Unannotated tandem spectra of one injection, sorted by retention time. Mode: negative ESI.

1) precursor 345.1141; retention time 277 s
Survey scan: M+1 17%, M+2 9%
79.9571 16
124.0051 100

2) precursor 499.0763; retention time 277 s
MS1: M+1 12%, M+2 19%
124.0066 100
249.0212 41

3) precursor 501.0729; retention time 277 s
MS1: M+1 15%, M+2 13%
124.0082 100
126.0020 20
249.0234 27
251.0121 21

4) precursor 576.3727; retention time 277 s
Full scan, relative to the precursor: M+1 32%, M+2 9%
124.0097 100

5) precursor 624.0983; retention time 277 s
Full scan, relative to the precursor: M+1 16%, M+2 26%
124.0066 12
249.0190 100
374.0257 5

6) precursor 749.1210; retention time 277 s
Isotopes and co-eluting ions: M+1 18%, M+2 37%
124.0097 13
249.0234 87
374.0338 77
499.0466 100

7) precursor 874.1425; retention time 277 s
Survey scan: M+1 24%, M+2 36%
124.0035 10
249.0212 14
374.0338 12
499.0435 100
624.0659 77
749.0804 7

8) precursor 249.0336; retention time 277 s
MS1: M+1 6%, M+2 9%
79.9584 15
124.0082 100

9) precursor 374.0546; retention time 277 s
79.9571 8
124.0066 100

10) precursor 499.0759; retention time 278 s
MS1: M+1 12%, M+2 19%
124.0066 100
249.0212 40

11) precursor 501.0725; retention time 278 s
124.0066 100
126.0036 18
249.0212 32
251.0166 17

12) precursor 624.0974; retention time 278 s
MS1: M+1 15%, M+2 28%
124.0066 9
249.0212 100

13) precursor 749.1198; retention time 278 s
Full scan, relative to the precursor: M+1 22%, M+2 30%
124.0066 17
249.0212 87
374.0338 75
499.0497 100
624.0589 5

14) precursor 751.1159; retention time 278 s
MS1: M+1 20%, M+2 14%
124.0082 12
249.0212 100
251.0144 32
374.0365 66
376.0287 49
499.0466 65
500.0517 6
501.0484 90
624.0554 4

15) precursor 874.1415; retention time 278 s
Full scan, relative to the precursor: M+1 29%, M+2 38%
124.0050 8
249.0212 11
374.0311 9
499.0466 100
624.0624 56

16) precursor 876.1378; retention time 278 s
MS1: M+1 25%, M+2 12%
124.0066 15
249.0212 16
251.0166 5
374.0365 18
376.0259 7
499.0466 90
500.0548 11
501.0452 100
624.0694 43
626.0615 70
751.0779 11

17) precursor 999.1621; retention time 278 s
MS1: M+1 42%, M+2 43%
124.0066 15
249.0190 14
499.0466 17
624.0554 74
749.0766 100
874.0833 12

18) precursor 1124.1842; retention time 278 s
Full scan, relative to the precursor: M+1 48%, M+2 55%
124.0082 16
249.0190 33
499.0435 7
624.0624 25
749.0804 72
874.0917 100
999.1141 9

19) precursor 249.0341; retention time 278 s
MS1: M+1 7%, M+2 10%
79.9584 17
124.0082 100

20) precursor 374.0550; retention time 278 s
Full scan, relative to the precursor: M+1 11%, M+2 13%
79.9571 6
124.0066 100

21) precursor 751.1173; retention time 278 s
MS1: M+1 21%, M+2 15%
124.0082 23
249.0190 89
251.0144 41
374.0338 69
375.0428 5
376.0341 50
499.0497 43
500.0548 5
501.0452 100

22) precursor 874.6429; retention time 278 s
124.0082 57
249.0234 57
250.0246 5
251.0233 7
374.0392 19
376.0341 6
499.0497 100
500.0454 59
501.0610 6
624.0589 44
625.0703 44
749.0612 13
750.0692 6

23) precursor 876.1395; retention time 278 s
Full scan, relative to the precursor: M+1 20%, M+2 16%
124.0066 12
249.0234 20
251.0121 4
374.0338 12
376.0368 5
499.0497 72
500.0517 7
501.0452 100
624.0624 28
625.0703 4
626.0545 61
751.0741 8

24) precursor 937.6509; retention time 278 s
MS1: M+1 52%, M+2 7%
124.0050 100
126.0036 5
249.0234 99
250.0179 11
251.0188 16
374.0420 4
499.0435 22
501.0515 26
624.0554 13
626.0580 25
749.0920 5
751.0663 5
874.1000 8
876.1162 5

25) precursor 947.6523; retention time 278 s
124.0082 43
126.0052 12
248.2478 12
248.8793 12
249.0190 100
250.0223 29
251.0077 14
271.0059 14
374.0121 12
396.0338 12
499.0623 14
520.9785 12
563.2379 12
624.0589 29
625.0879 12
626.0404 12
626.6102 12
627.0887 12
698.3498 12
749.1074 12
751.0587 12
752.0834 12
772.0542 12
874.1041 12
877.1064 12
896.0992 29
897.0291 12
938.2599 12

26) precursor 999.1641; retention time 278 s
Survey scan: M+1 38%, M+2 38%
124.0066 11
249.0212 14
499.0497 20
624.0589 71
749.0728 100
874.0875 9

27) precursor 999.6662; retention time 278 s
124.0066 90
249.0167 84
250.0201 10
251.0144 5
499.0529 47
500.0548 8
624.0624 91
625.0703 56
749.0804 100
750.0731 81
874.1000 11
875.0766 13

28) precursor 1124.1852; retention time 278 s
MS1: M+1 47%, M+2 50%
124.0097 11
249.0234 23
624.0589 16
749.0804 60
874.0917 100
999.1185 7

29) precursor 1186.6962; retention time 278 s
124.0066 39
249.0167 100
499.0592 5
624.0449 7
749.0650 23
874.0958 27
999.1052 8

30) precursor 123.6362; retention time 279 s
79.9584 100

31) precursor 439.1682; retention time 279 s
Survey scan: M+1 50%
79.9559 13
80.9567 11
81.9536 13
96.0253 11
104.0379 11
124.0066 100
125.0102 13
125.9941 13
127.0041 13
153.0472 11
209.0872 11
227.1058 13
240.1274 13
252.1266 11
252.8568 11
275.0159 11
283.1574 11
284.1183 40
296.1314 11
308.0701 11
314.1303 40
379.2402 11

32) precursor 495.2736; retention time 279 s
79.9571 5
124.0066 100

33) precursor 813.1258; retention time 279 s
124.0066 100
125.0071 7
126.0036 5
249.0190 86
250.0246 5
251.0122 39
499.0561 7
500.0518 5
501.0453 15
624.0625 7
749.0767 16
750.0886 10
751.0549 14
752.0836 7

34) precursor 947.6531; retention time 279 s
59.0146 9
79.9596 9
124.0082 100
125.0165 9
125.8554 9
125.9957 10
249.0168 50
250.0113 10
251.0033 9
251.7586 9
271.0059 9
499.0341 30
501.0485 10
503.0732 9
521.0138 10
536.2023 9
603.0765 9
624.0625 20
625.0880 9
627.0818 9
749.0383 10
751.0781 10
771.0941 10
875.1058 10
876.0540 10
877.1066 10
896.0615 10
897.0587 10

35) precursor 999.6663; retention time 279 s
124.0066 100
249.0234 65
250.0246 8
251.0189 5
499.0435 24
500.0549 5
624.0625 49
625.0670 31
749.0844 41
750.0809 59
874.0835 5
875.0975 9

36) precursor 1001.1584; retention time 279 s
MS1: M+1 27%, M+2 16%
124.0051 19
249.0190 20
251.0144 5
499.0435 11
501.0422 9
624.0590 33
625.0599 4
626.0546 57
749.0729 30
750.0732 5
751.0781 100
876.0872 9

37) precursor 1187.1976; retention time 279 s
124.0066 38
249.0190 100
250.0246 9
251.0211 6
624.0625 5
626.0511 7
749.0844 4
751.0742 6

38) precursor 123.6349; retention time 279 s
79.9584 100

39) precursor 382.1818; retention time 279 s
79.9584 71
124.0066 100

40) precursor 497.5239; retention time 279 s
68.9601 4
79.9534 10
81.9536 5
106.9797 4
122.9713 10
124.0066 100
125.0118 10
126.0052 63
199.0980 4
208.0521 4
209.1441 4
249.0101 4
284.1112 4
340.2099 4
354.1393 5
370.2115 4
371.2289 5
372.1664 5

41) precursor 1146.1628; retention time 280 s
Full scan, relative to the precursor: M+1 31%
124.0082 17
126.0036 4
249.0234 4
521.0491 4
646.0359 17
665.1744 4
771.0668 93
771.3009 4
893.7451 4
896.0783 100
896.1877 4
896.9703 4
897.1639 4
1021.0837 36

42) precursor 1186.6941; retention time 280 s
124.0082 45
249.0212 100
250.0202 6

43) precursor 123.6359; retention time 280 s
79.9584 100

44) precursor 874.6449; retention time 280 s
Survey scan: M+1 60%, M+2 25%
79.9572 31
124.0067 66
249.0213 63
250.0203 5
374.0368 14
499.0469 100
500.0551 49
624.0627 36
625.0707 43
749.0847 8
750.0697 6

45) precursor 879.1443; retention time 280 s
124.0067 36
126.0037 6
249.0258 56
250.0247 6
251.0212 6
374.0341 21
375.0213 9
376.0479 6
377.0324 6
499.0438 82
500.0394 100
501.0424 72
502.0432 76
503.0544 27
504.0415 43
624.0522 22
625.0602 58
626.0513 23
627.0645 36
628.0502 16
629.0648 55
749.0770 9
750.0851 6
751.0591 6
753.0554 6
754.0700 16
874.1047 9
875.1104 6

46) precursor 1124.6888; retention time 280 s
124.0067 53
249.0191 100
250.0203 6
251.0190 6
499.0469 4
624.0557 10
749.0732 31
750.0812 24
874.0880 27
875.0938 52
1000.1055 6

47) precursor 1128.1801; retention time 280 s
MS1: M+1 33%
124.0083 18
249.0147 22
251.0145 8
624.0593 6
626.0689 11
627.0574 4
628.0748 6
749.0847 14
750.0774 11
751.0745 57
752.0801 11
753.0862 58
874.0922 14
875.0854 13
876.0959 61
877.0903 17
878.0853 100
1001.1146 5
1003.1031 19

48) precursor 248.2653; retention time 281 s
79.9597 100
80.9618 5
84.0134 5
90.0204 5
94.9870 17
104.0351 5
120.9754 11
122.9760 51
124.0114 17
133.9917 5
150.0320 5

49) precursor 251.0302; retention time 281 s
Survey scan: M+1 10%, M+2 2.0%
79.9572 14
81.9524 12
124.0067 100
126.0037 89

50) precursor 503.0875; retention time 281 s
79.9572 6
81.9524 7
124.0067 100
126.0037 71
249.0213 10
251.0145 27
253.0201 6

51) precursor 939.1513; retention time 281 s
124.0051 100
125.0087 5
126.0116 8
249.0191 75
250.0203 11
251.0123 22
499.0532 5
501.0455 5
626.0373 6
751.0707 8
752.0724 5
876.0793 8
878.0936 8

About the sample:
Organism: Haliotis discus hannai
Mass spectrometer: ABI Sciex 5600 TripleTOF
Material: hepatopancreas
Method: negative ion mode, HILIC
Acclimation: 30 °C for 62 days
Treatment: 31 °C acute heat for 3 hours
Sample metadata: heat exposure: group H exposure to 31°C for 3hours; chromatography: HILIC; Acquity UPLC BEH Amide (100 x 2.1mm, 1.7µm)
Study: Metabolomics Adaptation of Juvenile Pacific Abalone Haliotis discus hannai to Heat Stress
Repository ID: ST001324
